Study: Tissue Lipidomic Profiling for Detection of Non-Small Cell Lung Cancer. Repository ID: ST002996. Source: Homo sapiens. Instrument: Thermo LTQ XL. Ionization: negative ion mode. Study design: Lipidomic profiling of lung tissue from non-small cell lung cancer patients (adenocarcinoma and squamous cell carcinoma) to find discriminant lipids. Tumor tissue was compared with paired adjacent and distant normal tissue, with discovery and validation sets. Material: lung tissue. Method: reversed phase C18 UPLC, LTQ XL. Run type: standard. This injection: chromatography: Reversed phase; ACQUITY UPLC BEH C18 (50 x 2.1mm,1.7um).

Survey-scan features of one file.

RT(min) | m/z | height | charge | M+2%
16.22 | 239.0571 | 3.5e4 | - | -
16.22 | 215.9932 | 3.5e4 | - | -
16.22 | 250.0192 | 3.4e4 | - | -
16.22 | 244.9850 | 3.4e4 | - | -
16.24 | 200.0457 | 4.9e4 | - | -
16.24 | 184.8625 | 4.4e4 | - | -
16.24 | 140.0341 | 4.1e4 | - | -
16.24 | 164.0343 | 3.5e4 | - | -
16.26 | 224.0570 | 4.8e4 | - | -
16.26 | 192.8894 | 4.2e4 | - | -
16.26 | 209.0822 | 4.2e4 | - | -
16.26 | 265.9503 | 3.6e4 | - | -
16.26 | 103.0386 | 3.2e4 | - | -
16.26 | 152.0451 | 3.1e4 | - | -
16.26 | 172.0970 | 3.0e4 | - | -
16.28 | 171.1017 | 5.3e4 | - | -
16.28 | 201.1124 | 5.0e4 | - | -
16.28 | 292.0551 | 4.4e4 | - | -
16.28 | 171.8330 | 4.2e4 | - | -
16.28 | 139.0028 | 3.3e4 | - | -
16.28 | 178.0135 | 3.1e4 | - | -
16.28 | 217.0368 | 3.1e4 | - | -
16.30 | 615.1330 | 5.1e4 | - | -
16.30 | 177.0182 | 3.3e4 | - | -
16.30 | 353.2005 | 3.3e4 | - | -
16.32 | 528.0850 | 5.0e4 | - | -
16.32 | 185.0345 | 4.7e4 | - | -
16.32 | 123.0550 | 4.1e4 | - | -
16.32 | 190.0613 | 3.9e4 | - | -
16.32 | 111.0073 | 3.8e4 | - | -
16.32 | 181.0046 | 3.6e4 | - | -
16.34 | 376.0860 | 5.0e4 | - | -
16.34 | 256.9549 | 4.5e4 | - | -
16.34 | 121.9427 | 3.8e4 | - | -
16.34 | 130.0497 | 3.4e4 | - | -
16.34 | 250.1448 | 3.1e4 | - | -
16.36 | 201.0410 | 5.3e4 | - | -
16.36 | 275.9942 | 5.2e4 | - | -
16.36 | 467.0543 | 4.0e4 | - | -
16.36 | 141.0738 | 3.4e4 | - | -
16.38 | 229.0250 | 5.1e4 | - | -
16.38 | 503.1619 | 4.1e4 | - | -
16.38 | 353.9546 | 4.1e4 | - | -
16.38 | 151.0389 | 3.4e4 | - | -
16.40 | 648.9142 | 5.0e4 | - | -
16.40 | 112.0026 | 4.8e4 | - | -
16.40 | 176.0343 | 4.4e4 | - | -
16.40 | 234.0778 | 4.3e4 | - | -
16.40 | 219.0522 | 4.2e4 | - | -
16.40 | 220.0622 | 4.1e4 | - | -
16.40 | 183.0037 | 3.8e4 | - | -
16.40 | 304.9681 | 3.1e4 | - | -
16.40 | 453.0160 | 3.0e4 | - | -
16.42 | 112.9976 | 5.3e4 | - | -
16.42 | 157.0858 | 4.7e4 | - | -
16.42 | 280.9828 | 4.5e4 | - | -
16.42 | 499.1279 | 4.0e4 | - | -
16.42 | 305.9367 | 3.5e4 | - | -
16.42 | 265.0728 | 3.2e4 | - | -
16.44 | 333.9381 | 3.9e4 | - | -
16.44 | 171.0555 | 3.9e4 | - | -
16.44 | 173.1173 | 3.7e4 | - | -
16.44 | 249.0777 | 3.5e4 | - | -
16.44 | 819.2002 | 3.1e4 | - | -
16.46 | 208.0619 | 3.9e4 | - | -
16.46 | 149.0444 | 3.3e4 | - | -
16.48 | 435.0757 | 4.4e4 | - | -
16.48 | 175.0502 | 4.1e4 | - | -
16.48 | 452.9230 | 3.7e4 | - | -
16.48 | 112.9516 | 3.3e4 | - | -
16.48 | 117.9273 | 3.2e4 | - | -
16.48 | 195.0304 | 3.2e4 | - | -
16.49 | 752.2163 | 5.2e4 | - | -
16.49 | 190.0614 | 4.8e4 | - | -
16.49 | 635.2930 | 4.4e4 | - | -
16.49 | 213.0410 | 4.1e4 | - | -
16.49 | 256.9549 | 3.7e4 | - | -
16.49 | 197.8513 | 3.5e4 | - | -
16.49 | 191.0565 | 3.5e4 | - | -
16.51 | 399.0675 | 4.7e4 | - | -
16.51 | 139.0388 | 3.2e4 | - | -
16.51 | 247.0620 | 3.0e4 | - | -
16.53 | 548.1496 | 5.0e4 | - | -
16.53 | 196.0507 | 4.6e4 | - | -
16.53 | 158.0711 | 3.5e4 | - | -
16.55 | 194.8914 | 4.2e4 | - | -
16.55 | 127.0136 | 3.4e4 | - | -
16.55 | 198.0774 | 3.0e4 | - | -
16.57 | 296.8901 | 5.1e4 | - | -
16.57 | 198.0302 | 4.4e4 | - | -
16.57 | 199.0969 | 4.2e4 | - | -
16.57 | 198.0405 | 4.0e4 | - | -
16.59 | 528.0853 | 4.6e4 | - | -
16.59 | 124.0026 | 4.5e4 | - | -
16.59 | 495.0000 | 4.5e4 | - | -
16.59 | 193.0344 | 4.3e4 | - | -
16.59 | 110.0233 | 4.3e4 | - | -
16.59 | 376.0861 | 4.2e4 | - | -
16.59 | 101.9794 | 3.7e4 | - | -
16.59 | 320.0600 | 3.1e4 | - | -
16.61 | 821.5272 | 5.2e4 | - | -
16.61 | 529.0339 | 4.9e4 | - | -
16.61 | 191.0452 | 4.9e4 | - | -
16.61 | 294.1792 | 4.4e4 | - | -
16.61 | 202.0614 | 3.4e4 | - | -
16.61 | 181.1372 | 3.4e4 | - | -
16.61 | 340.2032 | 3.0e4 | - | -
16.63 | 615.1331 | 4.4e4 | - | -
16.63 | 323.9092 | 3.9e4 | - | -
16.63 | 161.8844 | 3.9e4 | - | -
16.63 | 204.0294 | 3.8e4 | - | -
16.63 | 180.0557 | 3.1e4 | - | -
16.67 | 516.9882 | 5.2e4 | - | -
16.67 | 158.8920 | 4.9e4 | - | -
16.67 | 153.0294 | 4.4e4 | - | -
16.67 | 228.1599 | 3.7e4 | - | -
16.67 | 196.8418 | 3.5e4 | - | -
16.69 | 250.0443 | 5.2e4 | - | -
16.69 | 407.1123 | 3.9e4 | - | -
16.69 | 361.0567 | 2.9e4 | - | -
16.71 | 149.0232 | 5.0e4 | - | -
16.71 | 425.1412 | 4.9e4 | - | -
16.71 | 172.0969 | 4.6e4 | - | -
16.71 | 124.0390 | 4.5e4 | - | -
16.71 | 177.0183 | 4.3e4 | - | -
16.71 | 112.0026 | 4.2e4 | - | -
16.71 | 227.0566 | 4.1e4 | - | -
16.71 | 459.0597 | 4.1e4 | - | -
16.71 | 226.0363 | 3.8e4 | - | -
16.71 | 175.0251 | 3.6e4 | - | -
16.73 | 201.0410 | 4.4e4 | - | -
16.73 | 180.0295 | 3.3e4 | - | -
16.73 | 285.2069 | 3.1e4 | - | -
16.75 | 193.0510 | 4.5e4 | - | -
16.75 | 198.0663 | 4.0e4 | - | -
16.75 | 255.9215 | 3.4e4 | - | -
16.75 | 173.1173 | 2.9e4 | - | -
16.77 | 139.0136 | 5.4e4 | - | -
16.77 | 208.0619 | 4.9e4 | - | -
16.77 | 118.0284 | 4.1e4 | - | -
16.77 | 515.9890 | 4.1e4 | - | -
16.77 | 736.1382 | 3.6e4 | - | -
16.79 | 344.1167 | 4.7e4 | - | -
16.79 | 521.0935 | 4.5e4 | - | -
16.79 | 212.0457 | 4.5e4 | - | -
16.79 | 151.0501 | 3.9e4 | - | -
16.79 | 478.0872 | 3.5e4 | - | -
16.79 | 217.0367 | 3.4e4 | - | -
16.79 | 311.2226 | 3.2e4 | - | -
16.79 | 221.1540 | 2.6e4 | - | -
16.80 | 779.1591 | 5.0e4 | - | -
16.80 | 151.0389 | 4.5e4 | - | -
16.80 | 112.9895 | 4.3e4 | - | -
16.80 | 294.9500 | 4.0e4 | - | -
16.80 | 606.1014 | 4.0e4 | - | -
16.80 | 211.0971 | 3.8e4 | - | -
16.82 | 537.1067 | 5.0e4 | - | -
16.82 | 819.1993 | 4.1e4 | - | -
16.82 | 255.9290 | 4.0e4 | - | -
16.82 | 146.8973 | 3.5e4 | - | -
16.82 | 115.0287 | 3.4e4 | - | -
16.82 | 238.0725 | 3.3e4 | - | -
16.82 | 219.0524 | 3.2e4 | - | -
16.84 | 224.0571 | 4.2e4 | - | -
16.84 | 181.0853 | 4.0e4 | - | -
16.84 | 181.0046 | 3.9e4 | - | -
16.84 | 493.0028 | 3.7e4 | - | -
16.86 | 229.0247 | 5.0e4 | - | -
16.86 | 207.0303 | 4.0e4 | - | -
16.86 | 129.0122 | 3.8e4 | - | -
16.86 | 222.0412 | 3.1e4 | - | -
16.88 | 201.1124 | 4.8e4 | - | -
16.88 | 139.0500 | 4.0e4 | - | -
16.88 | 310.9309 | 4.0e4 | - | -
16.90 | 293.0492 | 4.8e4 | - | -
16.90 | 185.9678 | 4.4e4 | - | -
16.90 | 230.8992 | 3.7e4 | - | -
16.90 | 352.7075 | 3.2e4 | - | -
16.92 | 159.0189 | 5.4e4 | - | -
16.92 | 475.2551 | 5.2e4 | - | -
16.92 | 173.0347 | 4.5e4 | - | -
16.92 | 164.9262 | 4.3e4 | - | -
16.92 | 184.8886 | 4.2e4 | - | -
16.92 | 117.9177 | 3.3e4 | - | -
16.94 | 354.7044 | 3.3e4 | - | -
16.96 | 236.9296 | 5.2e4 | - | -
16.96 | 215.0565 | 5.2e4 | - | -
16.96 | 345.0615 | 4.5e4 | - | -
16.96 | 177.0184 | 3.6e4 | - | -
16.96 | 171.0553 | 3.4e4 | - | -
16.96 | 255.8435 | 3.3e4 | - | -
16.98 | 247.8094 | 4.9e4 | - | -
16.98 | 311.1688 | 4.6e4 | - | -
16.98 | 150.0184 | 3.8e4 | - | -
17.00 | 191.1069 | 5.0e4 | - | -
17.00 | 779.1580 | 5.0e4 | - | -
17.02 | 163.0389 | 5.4e4 | - | -
17.02 | 648.9140 | 5.2e4 | - | -
17.02 | 152.0634 | 4.5e4 | - | -
17.02 | 151.0500 | 4.1e4 | - | -
